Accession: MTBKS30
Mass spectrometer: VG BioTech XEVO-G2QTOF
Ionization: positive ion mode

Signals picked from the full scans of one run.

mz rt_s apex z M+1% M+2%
1037.380 397 2.8e3 1 53 20
1021.386 397 1.5e3 - - -
511.196 397 7.0e3 1 29 -
527.192 397 9.2e4 - - -
493.186 397 4.6e4 1 32 7
528.197 397 3.1e4 1 22 -
509.181 397 8.2e3 1 30 -
1053.377 397 1.5e3 - - -
333.086 398 1.7e3 - - -
650.300 402 1.8e3 1 34 15
533.220 415 1.7e3 1 28 -
177.055 446 3.3e3 - - -
149.023 446 3.2e3 - - -
325.089 462 2.6e3 - - -
1021.386 462 1.0e4 1 59 -
513.203 462 5.8e3 1 18 -
493.186 463 5.3e3 1 31 6
511.197 463 9.1e4 1 33 -
549.152 463 2.9e3 - - -
528.223 463 2.3e3 - - -
395.363 510 2.8e3 1 31 -
149.023 605 2.0e3 - - -
112.018 644 2.7e3 - - -
111.020 644 5.7e3 - - -
267.268 654 7.2e3 - - -
268.271 656 1.5e3 - - -
283.263 658 6.7e3 - - -
281.248 661 1.9e3 - - -
338.342 662 5.9e3 1 27 -
256.264 664 5.5e3 1 18 -
270.279 664 3.3e3 1 22 -
620.265 665 9.2e3 - - -
621.272 666 5.1e4 1 38 9
1241.534 666 2.5e3 1 57 -
188.958 666 4.5e3 - - -
659.229 667 1.6e3 1 36 -
282.280 667 2.0e4 1 24 4
147.931 668 4.1e3 - - -
149.931 668 3.8e3 - - -
144.982 669 1.8e3 - - -
